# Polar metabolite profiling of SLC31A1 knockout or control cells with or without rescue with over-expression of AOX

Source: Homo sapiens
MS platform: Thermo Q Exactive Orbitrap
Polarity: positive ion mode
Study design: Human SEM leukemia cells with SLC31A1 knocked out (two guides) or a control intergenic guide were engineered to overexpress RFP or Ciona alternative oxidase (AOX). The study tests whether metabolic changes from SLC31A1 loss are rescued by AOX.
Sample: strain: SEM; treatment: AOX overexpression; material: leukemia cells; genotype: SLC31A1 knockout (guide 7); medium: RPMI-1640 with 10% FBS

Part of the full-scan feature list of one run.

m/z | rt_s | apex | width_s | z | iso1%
130.086 | 490 | 4.4e4 | 21 | - | -
666.129 | 491 | 8.0e4 | 9 | - | -
236.014 | 491 | 5.0e4 | 12 | - | -
141.999 | 493 | 2.4e5 | 15 | - | -
277.102 | 493 | 2.4e5 | 20 | - | -
203.056 | 493 | 1.4e5 | 33 | - | -
361.074 | 493 | 1.1e5 | 20 | - | -
314.084 | 493 | 8.5e4 | 14 | - | -
363.031 | 493 | 6.2e4 | 20 | - | -
413.068 | 493 | 5.3e4 | 21 | - | -
302.097 | 493 | 4.3e4 | 14 | - | -
230.113 | 493 | 4.1e4 | 11 | - | -
238.092 | 494 | 3.1e5 | 18 | - | -
366.138 | 494 | 1.3e5 | 99 | - | -
317.047 | 494 | 9.5e4 | 23 | - | -
429.062 | 494 | 6.9e4 | 23 | - | -
286.113 | 494 | 5.0e4 | 15 | - | -
277.053 | 494 | 4.5e4 | 8 | - | -
152.071 | 494 | 4.3e4 | 35 | - | -
318.117 | 494 | 3.9e4 | 14 | - | -
208.060 | 494 | 3.8e4 | 21 | - | -
338.107 | 494 | 3.5e4 | 14 | - | -
228.050 | 496 | 7.5e4 | 27 | - | -
308.133 | 496 | 5.2e4 | 23 | - | -
294.118 | 496 | 4.3e4 | 20 | - | -
127.050 | 496 | 4.0e4 | 15 | - | -
231.097 | 497 | 2.9e5 | 50 | - | -
247.140 | 497 | 2.7e5 | 17 | - | -
201.087 | 497 | 2.6e5 | 18 | - | -
183.076 | 497 | 5.9e4 | 24 | - | -
125.023 | 497 | 3.5e4 | 9 | - | -
288.070 | 499 | 1.4e5 | 33 | - | -
344.107 | 499 | 6.0e4 | 12 | - | -
261.071 | 499 | 4.2e4 | 12 | - | -
182.033 | 499 | 4.0e4 | 15 | - | -
231.047 | 500 | 2.2e5 | 11 | - | -
349.123 | 500 | 5.2e4 | 12 | - | -
225.048 | 500 | 4.6e4 | 11 | - | -
398.127 | 502 | 1.5e5 | 105 | - | -
431.057 | 502 | 1.3e5 | 14 | - | -
390.102 | 502 | 8.4e4 | 38 | - | -
191.103 | 502 | 6.7e4 | 12 | - | -
584.144 | 502 | 6.1e4 | 23 | - | -
205.118 | 502 | 4.8e4 | 8 | - | -
442.118 | 502 | 3.8e4 | 17 | - | -
300.069 | 502 | 3.7e4 | 20 | - | -
275.124 | 502 | 3.7e4 | 6 | - | -
197.056 | 503 | 1.5e5 | 14 | - | -
332.062 | 503 | 5.6e4 | 9 | - | -
335.037 | 503 | 5.3e4 | 11 | - | -
477.081 | 503 | 4.4e4 | 17 | - | -
213.048 | 503 | 4.1e4 | 8 | - | -
320.066 | 503 | 3.6e4 | 14 | - | -
328.103 | 505 | 2.4e5 | 12 | - | -
310.112 | 505 | 2.3e5 | 15 | - | -
333.059 | 505 | 1.7e5 | 14 | - | -
512.160 | 505 | 1.6e5 | 12 | - | -
595.112 | 505 | 9.2e4 | 20 | - | -
530.171 | 505 | 6.7e4 | 11 | - | -
430.133 | 505 | 6.5e4 | 12 | - | -
395.106 | 505 | 6.4e4 | 17 | - | -
199.060 | 505 | 6.2e4 | 20 | - | -
387.143 | 505 | 5.4e4 | 9 | - | -
372.091 | 505 | 5.3e4 | 27 | - | -
498.145 | 505 | 4.8e4 | 12 | - | -
321.060 | 505 | 4.3e4 | 12 | - | -
95.060 | 505 | 3.7e4 | 15 | - | -
196.073 | 506 | 1.6e5 | 21 | - | -
431.078 | 506 | 1.6e5 | 66 | - | -
460.146 | 506 | 1.3e5 | 8 | - | -
288.055 | 506 | 1.2e5 | 17 | - | -
362.073 | 506 | 1.1e5 | 9 | - | -
556.147 | 506 | 1.1e5 | 15 | - | -
412.144 | 506 | 7.1e4 | 14 | - | -
305.067 | 506 | 6.0e4 | 9 | - | -
561.158 | 506 | 5.7e4 | 6 | - | -
361.053 | 506 | 5.7e4 | 11 | - | -
120.061 | 506 | 5.2e4 | 8 | - | -
389.048 | 506 | 4.7e4 | 12 | - | -
181.050 | 506 | 4.2e4 | 14 | - | -
241.155 | 506 | 4.0e4 | 29 | - | -
487.106 | 506 | 3.6e4 | 18 | - | -
124.073 | 508 | 1.4e5 | 12 | - | -
88.112 | 508 | 1.2e5 | 18 | - | -
379.043 | 508 | 1.0e5 | 11 | - | -
196.064 | 508 | 1.0e5 | 12 | - | -
385.051 | 508 | 9.2e4 | 12 | - | -
357.118 | 508 | 8.3e4 | 12 | - | -
165.080 | 508 | 6.7e4 | 7 | - | -
434.097 | 508 | 6.5e4 | 38 | - | -
379.029 | 508 | 5.6e4 | 8 | - | -
528.156 | 508 | 5.5e4 | 21 | - | -
465.156 | 508 | 5.2e4 | 8 | - | -
163.075 | 508 | 5.0e4 | 29 | - | -
401.212 | 508 | 4.7e4 | 17 | - | -
429.141 | 508 | 4.6e4 | 13 | - | -
136.039 | 508 | 3.5e4 | 15 | - | -
293.010 | 509 | 1.4e5 | 17 | - | -
356.098 | 509 | 7.4e4 | 14 | - | -
540.156 | 509 | 7.1e4 | 12 | - | -
384.093 | 509 | 5.7e4 | 16 | - | -
137.071 | 509 | 4.9e4 | 41 | - | -
149.060 | 509 | 3.6e4 | 8 | - | -
524.161 | 511 | 1.4e5 | 13 | - | -
568.148 | 511 | 1.2e5 | 10 | - | -
394.132 | 511 | 1.1e5 | 13 | - | -
424.144 | 511 | 1.1e5 | 10 | - | -
475.047 | 511 | 8.8e4 | 25 | - | -
167.092 | 511 | 7.5e4 | 15 | - | -
409.097 | 511 | 6.8e4 | 33 | - | -
455.121 | 511 | 6.8e4 | 35 | - | -
472.145 | 511 | 6.6e4 | 9 | - | -
228.232 | 511 | 3.8e4 | 18 | - | -
331.001 | 511 | 3.3e4 | 20 | - | -
164.091 | 512 | 2.8e5 | 19 | - | -
211.019 | 512 | 2.6e5 | 13 | - | -
176.092 | 512 | 1.9e5 | 16 | - | -
463.088 | 512 | 1.7e5 | 19 | - | -
375.197 | 512 | 7.6e4 | 10 | - | -
358.071 | 512 | 7.5e4 | 10 | - | -
157.074 | 512 | 7.3e4 | 16 | - | -
343.043 | 512 | 7.0e4 | 19 | - | -
462.090 | 512 | 7.0e4 | 13 | - | -
306.099 | 512 | 6.4e4 | 9 | - | -
367.037 | 512 | 6.3e4 | 12 | - | -
170.118 | 512 | 4.2e4 | 32 | - | -
164.067 | 514 | 1.6e5 | 35 | - | -
387.052 | 514 | 7.5e4 | 16 | - | -
510.144 | 514 | 5.9e4 | 13 | - | -
195.088 | 514 | 4.9e4 | 9 | - | -
294.109 | 515 | 2.7e5 | 12 | 1 | 25
175.072 | 515 | 1.7e5 | 13 | - | -
365.070 | 515 | 1.2e5 | 19 | - | -
132.072 | 515 | 1.2e5 | 13 | - | -
98.984 | 515 | 1.1e5 | 10 | - | -
86.096 | 515 | 8.6e4 | 7 | - | -
290.134 | 515 | 7.2e4 | 9 | - | -
71.072 | 515 | 6.1e4 | 9 | - | -
187.070 | 515 | 6.0e4 | 6 | - | -
294.089 | 515 | 5.9e4 | 19 | - | -
138.091 | 515 | 5.4e4 | 27 | - | -
461.358 | 515 | 5.3e4 | 36 | - | -
175.090 | 515 | 5.1e4 | 30 | - | -
251.124 | 517 | 2.0e5 | 13 | - | -
133.074 | 517 | 9.5e4 | 10 | - | -
202.180 | 517 | 4.9e4 | 20 | - | -
287.076 | 518 | 1.4e5 | 18 | - | -
505.118 | 518 | 6.2e4 | 39 | - | -
442.127 | 520 | 3.2e5 | 6 | - | -
259.107 | 520 | 2.8e5 | 15 | - | -
430.107 | 520 | 2.1e5 | 19 | - | -
480.114 | 520 | 1.8e5 | 21 | - | -
389.027 | 520 | 1.7e5 | 9 | - | -
450.104 | 520 | 1.1e5 | 34 | - | -
377.070 | 520 | 1.1e5 | 37 | - | -
71.073 | 520 | 9.3e4 | 6 | - | -
177.160 | 520 | 5.8e4 | 33 | - | -
260.076 | 521 | 2.4e5 | 16 | - | -
333.063 | 521 | 2.4e5 | 10 | - | -
315.068 | 521 | 2.4e5 | 16 | - | -
372.057 | 521 | 1.5e5 | 7 | - | -
367.102 | 521 | 1.3e5 | 10 | - | -
230.079 | 521 | 1.0e5 | 10 | - | -
273.059 | 521 | 8.3e4 | 18 | - | -
180.087 | 521 | 8.0e4 | 12 | - | -
131.082 | 521 | 7.4e4 | 7 | - | -
345.055 | 523 | 2.7e5 | 18 | - | -
208.045 | 523 | 1.8e5 | 22 | - | -
285.057 | 523 | 1.8e5 | 15 | - | -
264.071 | 523 | 1.6e5 | 22 | - | -
447.111 | 523 | 1.4e5 | 46 | - | -
351.071 | 523 | 1.4e5 | 9 | - | -
562.102 | 523 | 1.2e5 | 18 | - | -
359.058 | 523 | 1.1e5 | 18 | - | -
350.107 | 523 | 1.1e5 | 46 | - | -
358.084 | 523 | 1.0e5 | 22 | - | -
323.011 | 523 | 9.8e4 | 12 | - | -
173.044 | 523 | 9.3e4 | 12 | - | -
320.096 | 523 | 9.0e4 | 40 | - | -
269.027 | 523 | 8.7e4 | 6 | - | -
286.113 | 523 | 8.2e4 | 39 | - | -
290.086 | 523 | 7.9e4 | 30 | - | -
313.143 | 523 | 6.0e4 | 55 | - | -
305.086 | 523 | 5.5e4 | 13 | - | -
343.064 | 523 | 5.2e4 | 18 | - | -
306.081 | 524 | 2.1e5 | 22 | - | -
307.065 | 524 | 2.0e5 | 18 | - | -
312.092 | 524 | 1.9e5 | 39 | - | -
332.097 | 524 | 1.9e5 | 16 | - | -
398.031 | 524 | 1.7e5 | 9 | 1 | 38
611.081 | 524 | 1.5e5 | 10 | - | -
773.069 | 524 | 1.4e5 | 7 | - | -
333.102 | 524 | 1.4e5 | 31 | - | -
396.112 | 524 | 1.4e5 | 42 | - | -
333.106 | 524 | 1.4e5 | 37 | - | -
501.066 | 524 | 1.3e5 | 9 | - | -
485.074 | 524 | 1.2e5 | 15 | - | -
335.015 | 524 | 1.2e5 | 18 | - | -
523.048 | 524 | 1.2e5 | 9 | - | -
185.045 | 524 | 1.0e5 | 13 | - | -
